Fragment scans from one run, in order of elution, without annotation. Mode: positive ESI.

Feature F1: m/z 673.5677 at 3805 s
MAJOR (20-100%): 315.2040,341.2510,389.2608,655.5785
MINOR (0-20%): 203.1038,217.1787,231.2191,287.2247,297.1930,331.3114,335.3555,353.2848,371.2327,387.3718,405.3988,563.6182,575.4811,581.6417,589.5224,599.6486,603.6232,613.4938,656.4946

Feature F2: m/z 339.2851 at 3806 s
MAJOR (20-100%): 95.0844,97.1000,109.0998,121.0995,135.1150,339.2846
MINOR (0-20%): 93.0687,97.0637,99.0793,107.0842,111.0791,111.1154,123.1151,125.0944,125.1309,137.1306,139.1098,149.1303,151.1460,153.1252,163.1458,165.1612,167.1400,177.1607,191.1766,205.1909,247.2385,265.2488

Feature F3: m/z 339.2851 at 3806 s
MAJOR (20-100%): 247.2375,265.2170
MINOR (0-20%): 83.1151,93.1129,97.0932,107.0823,109.0795,121.1618,135.1154,139.1721,142.1063,151.1652,163.1678,165.2122,177.2153,182.1206,185.2016,189.0369,191.1630,205.2427,223.2609,240.2614,248.2367,262.2460,273.3312,283.2707,303.2284,311.2551

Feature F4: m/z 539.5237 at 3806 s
MAJOR (20-100%): 95.0842,539.5218
MINOR (0-20%): 96.0877,97.1000,98.1035,99.1155,109.0999,110.1028,118.0989,123.1155,138.1336,158.0733,178.1614,184.0693,190.9351,228.9573,239.2332,240.2369,241.2414,258.2460,286.9548,298.2781,299.2805,351.1650,357.7379,365.3824,431.3040,483.1978

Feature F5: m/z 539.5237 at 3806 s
MAJOR (20-100%): 124.0909,265.2636,275.1894,281.3220,283.2782,356.1982,357.4313,369.1554,382.9381,385.3980,389.4295,398.3892,455.7690,482.2368,483.2857,497.3038,512.0656,528.7506
MINOR (0-20%): 255.2443,521.5900,524.3972

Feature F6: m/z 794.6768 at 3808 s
MAJOR (20-100%): 264.2646
MINOR (0-20%): 146.9796,184.0705,252.2650,266.2804,282.2749,368.3834,602.6135,614.6140,616.6298,632.6245,794.6818

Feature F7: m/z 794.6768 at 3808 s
MAJOR (20-100%): 264.2485,614.6739,632.6643
MINOR (0-20%): 282.2560,368.4314,444.4278,602.6890,615.7344,616.6899

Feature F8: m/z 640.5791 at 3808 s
MAJOR (20-100%): 95.0842,109.0995,264.2638,283.2579,395.0898,529.1559,585.2243,622.6017
MINOR (0-20%): 97.0996,131.0690,138.8253,138.8649,149.1326,152.8752,216.7575,223.7969,304.7952,311.2903,398.6626,409.9904,443.2843,512.8798,563.9930,640.5778

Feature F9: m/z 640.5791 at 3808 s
MAJOR (20-100%): 313.2280,367.3329,388.3087,605.5912,622.6195,623.5732
MINOR (0-20%): 264.2981,283.2951,284.2532,292.2944,311.3249,313.9440,327.6631,328.3296,339.2427,341.2916,369.4019,370.3858,384.4111,387.3738,389.2980,401.7008,412.2779,416.3397,585.2485,604.6046,606.3418,624.7005

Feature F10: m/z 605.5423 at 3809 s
MAJOR (20-100%): 95.0843,97.0999,109.0997,123.1152,605.5412
MINOR (0-20%): 93.0687,99.0790,107.0841,111.1153,113.0946,121.0995,125.1306,135.1149,137.1305,149.1303,151.1458,163.1456,165.1615,177.1613,179.1768,193.1921,221.2229,239.2332,247.2386,265.2488,267.2651,275.2689,293.2796

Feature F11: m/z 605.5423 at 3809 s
MAJOR (20-100%): 239.2684,265.2340,293.2489,349.3302
MINOR (0-20%): 135.0414,137.1344,149.1312,151.1241,163.1324,179.1530,193.1820,205.1568,237.2920,247.2932,249.2638,267.2842,275.3074,285.3570,294.3579,321.2982,325.2984,341.3424,342.2743,367.4273,523.3057,531.5337,549.5561,587.7209

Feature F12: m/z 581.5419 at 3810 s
MAJOR (20-100%): 95.0843,96.0876,97.0999,109.0997,110.1031,111.1154,123.1150,239.2333
MINOR (0-20%): 98.1032,112.1184,124.1181,125.1305,137.1304,138.1337,151.1460,165.1612,221.2232,240.2367,249.2551,267.2644,268.2677,313.2693,451.0788,487.1138,505.1265,525.0931,526.0962,539.1031

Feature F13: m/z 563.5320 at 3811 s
MAJOR (20-100%): 289.2663,307.2516
MINOR (0-20%): 120.9712,123.0717,135.0566,137.0733,149.1173,151.0997,163.0314,165.1359,177.1609,191.1384,193.1487,205.1429,207.2166,219.1617,225.2757,233.2169,237.2426,239.2508,247.1351,251.1858,261.3085,263.2397,281.2236,297.3402,544.5670,545.7074

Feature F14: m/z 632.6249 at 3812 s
MAJOR (20-100%): 264.2648
MINOR (0-20%): 95.0844,107.0842,109.0999,121.0996,135.1153,252.2651,282.2752,315.2642,368.3836,632.6292

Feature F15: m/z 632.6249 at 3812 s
MAJOR (20-100%): 264.2373,614.6720
MINOR (0-20%): 252.2915,265.1698,282.2225,368.3941,391.3004,392.3943,602.6672,615.4255

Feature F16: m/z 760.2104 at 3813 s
MAJOR (20-100%): 149.0426,184.0704,281.0471,299.0572
MINOR (0-20%): 221.0811,225.0398,239.0913,282.0475,283.0445,300.0578,301.0548,341.0134,343.0098,355.0643,356.0663,357.0627,359.0228,360.0235,361.0210,367.3152,368.3176,396.3504,415.0306,416.0303,417.0287,429.0814,431.0810,505.0992

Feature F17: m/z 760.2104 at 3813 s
MAJOR (20-100%): 184.0182,280.9956,282.0139,283.0037,364.2450,365.2407,392.2684,393.2920,420.3235,421.3211,429.1017,430.0690,431.0592,503.1083,504.1346,505.0919,619.6609,741.6292
MINOR (0-20%): 340.7798,341.9496,342.9872,355.1373,357.1131,367.3554,368.3873,395.3604,396.3628,742.6370

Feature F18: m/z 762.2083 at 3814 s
MAJOR (20-100%): 184.0346,281.0395,282.0338,283.0313,284.0288,431.1140,432.2545,433.1236,504.1606,505.1606,506.1392,507.1297,620.7444
MINOR (0-20%): 185.0737,285.0579,343.0265,344.0521,345.0220,355.0268,357.1957,394.3073,417.0325,429.2025,430.1266,463.2116,503.1624,743.6797,745.0312

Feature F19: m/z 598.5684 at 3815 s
MAJOR (20-100%): 204.1898,247.1969,262.1145,301.2651,345.2906,390.6553,475.3006,485.5358,487.5584,505.5289,515.1248,542.3914,543.0689,558.8018,569.3112,581.1357,594.2232

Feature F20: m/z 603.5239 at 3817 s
MAJOR (20-100%): 135.1590,137.1198,247.1877,249.1321,263.2963,287.2911,319.2975,321.1837,339.3460,341.3913,363.3088,476.5817,487.9803,529.6051,585.5884

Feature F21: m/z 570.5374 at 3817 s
MAJOR (20-100%): 304.0757,477.2588,526.6611,552.4999,553.5337,562.5400,566.4450
MINOR (0-20%): 317.2240,476.2362,549.0798,556.0662

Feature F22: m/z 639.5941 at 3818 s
MAJOR (20-100%): 387.3321
MINOR (0-20%): 177.1656,221.2713,239.2104,283.2644,284.3466,289.3381,297.3576,312.3022,369.4153,388.3168,401.4623,415.3966,437.4428,457.2527,541.4154,564.6180,569.5834,583.4313,621.6326

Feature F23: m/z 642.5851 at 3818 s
MAJOR (20-100%): 95.0845,97.0998,109.0995,147.9892,177.1372,245.0697,264.2645,296.9081,332.7865,355.2769,369.2948,383.3110,395.0915,396.0929,397.3255,425.3554,525.7717,537.4758,570.5707,586.2349
MINOR (0-20%): 482.7370,483.3282

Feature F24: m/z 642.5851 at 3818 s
MAJOR (20-100%): 369.3327,383.3965,397.3379,537.5822,607.5656,624.6431,625.6408
MINOR (0-20%): 264.2758,283.2936,313.3146,341.4236,343.3824,355.4349,381.7750,386.3830,425.4471,453.4556,481.6705,509.5536,523.5501,567.4069,582.4158,598.1119,600.7067,612.7998,614.6548,633.6877,638.6938

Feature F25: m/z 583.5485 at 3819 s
MAJOR (20-100%): 199.1023,270.2197,294.8755,314.3503,327.3157,351.3877,401.3754,441.3670,491.5781,527.3611,541.0476,555.2973,556.0069,565.3370,566.3640
MINOR (0-20%): 133.1524,193.1490,366.2707,453.4292,459.4341,569.9342,578.1902

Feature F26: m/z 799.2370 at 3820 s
MAJOR (20-100%): 183.9933,738.7441,739.6333
MINOR (0-20%): 184.8226,208.1281,266.3328,399.2036,505.1627,531.8491,532.5544,533.2551,542.4537,543.6838,558.4940,559.3987,591.6739,593.6213,613.3129,616.7115,617.9286,618.8339,675.6973,701.6172,740.7515,741.3702,755.7538,767.5348,781.7831

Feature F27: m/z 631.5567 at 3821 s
MAJOR (20-100%): 95.0843,97.0999,109.0997,121.0994,135.1148,203.1762,217.1917,264.2645,265.2662,297.2535,315.2635,631.5555
MINOR (0-20%): 93.0686,107.0840,111.1153,119.0838,123.1151,133.0992,137.1306,149.1302,163.1458,189.1607,231.2072,247.2386,293.2793,333.2734,389.2994,539.5104

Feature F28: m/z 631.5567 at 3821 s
MAJOR (20-100%): 315.2613,389.3171,391.3215,613.6174
MINOR (0-20%): 203.1454,217.1459,231.2411,247.1864,264.2480,265.2399,275.3161,287.3418,293.2345,297.2303,317.3227,321.2710,333.4049,341.3593,349.3709,367.2878,371.2848,373.3528,407.3303,521.5746,539.6207,557.5370,575.6396,612.8254

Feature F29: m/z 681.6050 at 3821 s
MAJOR (20-100%): 381.3816,382.3476,383.2998,384.4360,410.4525,537.6334,576.6489,623.6821,663.6885,664.6188
MINOR (0-20%): 298.9645,316.2415,341.2815,371.3299,385.3473,395.3947,408.4184,409.4229,417.1302,438.5347,439.4389,520.5844,535.6113,575.8354,589.5542,603.5258,621.6686,625.5091

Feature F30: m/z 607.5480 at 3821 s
MAJOR (20-100%): 95.0843,96.0876,97.0999,98.1032,109.0997,110.1030,111.1153,121.0995,123.1151,135.1149,607.5469
MINOR (0-20%): 93.0687,94.0720,107.0841,108.0874,111.1062,112.1185,122.1028,124.1185,136.1183,137.1304,138.1337,149.1304,150.1340,163.1460,164.1490,248.2414,266.2524

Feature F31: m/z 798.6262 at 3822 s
MAJOR (20-100%): 183.9893,739.6587
MINOR (0-20%): 208.0321,250.1040,265.1545,369.4022,431.4861,506.5305,514.4681,530.3546,532.3572,544.7650,591.7966,593.8878,598.7142,613.5144,615.7346,616.8477,617.7836,618.6566,634.7834,635.8502,642.7423,684.7242,701.8422,738.8011,755.3926,771.3933

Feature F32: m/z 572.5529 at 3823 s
MAJOR (20-100%): 311.0948,371.3495,554.6387,564.6609
MINOR (0-20%): 131.0426,185.1725,243.1483,244.1078,277.2241,323.0705,346.3716,372.8037,373.4141,389.8670,555.5826

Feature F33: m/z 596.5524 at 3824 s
MAJOR (20-100%): 164.9360,171.1579,272.2406,341.3067,384.1242,429.1139,443.2880,472.3753,530.5026,536.7070,540.3179,578.5111,582.3660
MINOR (0-20%): 570.9562,579.4167

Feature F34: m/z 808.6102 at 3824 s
MAJOR (20-100%): 119.0840,146.9796,164.0059,184.0703,350.3730,361.2686,389.2990,448.3484
MINOR (0-20%): 91.0530,93.0688,95.0844,105.0684,107.0842,109.0997,120.9643,121.0993,129.0529,131.0834,133.0993,135.1149,203.1764,269.2234,417.3290,603.5199,625.5043,667.5838,749.5378,765.5583

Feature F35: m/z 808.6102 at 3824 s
MAJOR (20-100%): 448.5199,628.6992,646.7795,749.5762,765.6327,790.7961
MINOR (0-20%): 292.8354,303.8537,346.2299,355.2319,361.1989,389.2025,412.0885,420.3698,468.2744,496.5253,601.6935,616.8716,625.3896,630.6930,667.6445,686.4409,710.3676,730.6626,737.6063,752.3900,766.9602,791.6819

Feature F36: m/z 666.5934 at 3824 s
MAJOR (20-100%): 311.2895,312.2929,327.1690
MINOR (0-20%): 109.1000,111.1164,121.0992,123.1551,186.7917,198.2466,204.7976,246.1915,285.2125,327.2236,339.2855,340.2875,370.3678,372.4506,462.2031,570.3627,649.6170

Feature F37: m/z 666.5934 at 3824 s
MAJOR (20-100%): 311.2918,312.3556,339.3024,340.3141,367.2913,368.3433,632.6501,649.6332,650.6188
MINOR (0-20%): 283.3142,299.1700,327.2081,328.1661,345.0706,356.3978,369.6702,396.4018,403.3395,415.7637,441.4044,595.3743,606.4930,607.5725,611.4148,631.9806,634.3240,652.1508,658.3212

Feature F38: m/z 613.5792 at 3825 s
MAJOR (20-100%): 264.2645,265.2680
MINOR (0-20%): 95.0399,95.0835,105.0679,106.8735,121.0996,133.0984,135.1141,149.1644,190.8868,297.2528,332.1321,482.9080

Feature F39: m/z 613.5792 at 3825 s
MAJOR (20-100%): 264.2406,281.3328,297.3000,315.2363,371.2824,595.6238
MINOR (0-20%): 151.1951,225.2165,263.3124,269.1870,299.3515,307.2516,327.3681,345.3175,353.3792,355.2829,356.0687,357.3402,358.1853,373.3580,521.6476,533.5458,539.6423,555.4474,557.5180,577.7066,585.7411,596.6118

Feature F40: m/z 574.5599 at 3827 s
MAJOR (20-100%): 163.1972,194.0636,221.2618,250.9171,252.2648,263.3061,265.2905,279.2423,293.2151,302.2060,323.0409,335.3541,393.4360,464.6578,476.6576,520.8431,529.2615,531.6470,557.6761
MINOR (0-20%): 413.3396

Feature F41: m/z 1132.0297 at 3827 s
MAJOR (20-100%): 498.3358,499.4825,527.4436,698.3751,891.8499,899.8743,910.2765,988.9628,1034.8654,1058.1763,1077.9950,1114.2618
MINOR (0-20%): 347.3077,491.3971,520.3646,548.3150,557.1982,587.5375,605.4762,737.6758,794.3162,833.3962,861.4609,875.8934,903.8275,1021.1631,1071.8835,1073.8420

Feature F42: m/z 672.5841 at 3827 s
MAJOR (20-100%): 99.0463,150.0346,178.0818,185.8733,206.7776,227.0408,231.0702,284.7535,327.0703,339.2833,401.6683

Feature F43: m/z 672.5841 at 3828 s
MAJOR (20-100%): 311.2238,637.6873,655.6241
MINOR (0-20%): 293.2029,385.3555,389.3435,612.4698,654.7303

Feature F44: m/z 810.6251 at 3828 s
MAJOR (20-100%): 630.6262,648.6850,751.5135
MINOR (0-20%): 184.0345,247.2470,264.2368,384.4096,472.3958,526.3533,618.6545,627.5554,632.7349,649.6465,723.6379,752.2777,792.7645,793.5964

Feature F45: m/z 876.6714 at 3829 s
MAJOR (20-100%): 184.0133,817.6565
MINOR (0-20%): 322.3438,457.4838,464.5168,490.3628,492.5309,493.4612,554.2959,564.3721,590.5232,591.7966,605.6517,640.6552,672.3346,692.8676,693.7511,710.8335,735.6652,740.7715,759.7681,791.5326,816.6223,819.0144,833.7650,846.9292,857.8550,858.7700

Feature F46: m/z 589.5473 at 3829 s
MAJOR (20-100%): 95.0843,97.1000,111.1154
MINOR (0-20%): 93.0686,97.0637,107.0841,109.0998,111.0800,121.0996,123.1152,125.0945,125.1308,135.1149,137.1306,139.1098,149.1305,151.1461,163.1461,165.1613,177.1611,191.1759,205.1918,247.2388,265.2495,289.2852,307.2952,323.2891,589.5499

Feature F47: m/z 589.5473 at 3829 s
MAJOR (20-100%): 265.2614,289.3471,307.2659,333.2662,571.6159
MINOR (0-20%): 135.0649,137.1626,151.1098,161.1798,163.1179,165.1719,177.2307,191.1026,219.2566,225.0812,261.9189,290.2899,308.3841,321.2553,323.2794,375.4051,405.4924,419.4097,491.6649,572.4349,573.4352,577.1016,584.2682

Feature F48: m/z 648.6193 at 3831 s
MAJOR (20-100%): 557.6508,631.5990
MINOR (0-20%): 265.2651,283.2207,293.1868,311.3326,321.2898,339.2923,367.3087,393.4143,395.3703,412.4663,459.4059,521.5737,535.7148,539.5756,558.7131,562.6924,575.6119,589.9117,593.3687,613.7288,619.7288,632.6160,633.3362

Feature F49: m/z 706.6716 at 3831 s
MAJOR (20-100%): 184.0705
MINOR (0-20%): 95.0845,124.9980,185.0736,411.3430,453.2116,454.2169,489.3930,517.4210,579.3650,580.3560

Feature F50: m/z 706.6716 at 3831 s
MAJOR (20-100%): 184.0019,580.4056,706.6818
MINOR (0-20%): 185.0300,407.3627,409.3490,411.4749,437.3775,453.3238,454.3495,461.4988,463.3693,489.5687,491.3866,517.3939,545.5367,561.6410,565.6964,579.7546,581.4448,601.5033,609.4574,630.7965,648.6417,653.3386,671.7244,688.5736,689.5876

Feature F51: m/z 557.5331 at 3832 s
MAJOR (20-100%): 329.1210,373.2808,395.4341,417.6875,461.4377,487.5279,499.0129,501.4601,511.5580,527.8036,529.6914,539.6155,540.5242
MINOR (0-20%): 163.0868,195.1813,245.2613,259.2948,275.2585,303.2845,313.1767,331.1680,349.3561,414.4165,458.2357,502.4895,503.5899,541.2896,553.2263

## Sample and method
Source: Homo sapiens
Acquired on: LTQ Orbitrap Velos
Sample: time: 12 h; treatment: mock infection; material: cultured lung cells, lipid extract; strain: Calu-3; extract: MPLEx chloroform/methanol, organic phase (lipids); method: lipidomics LC-MS/MS, positive mode, C18 column, LTQ Orbitrap Velos
Project: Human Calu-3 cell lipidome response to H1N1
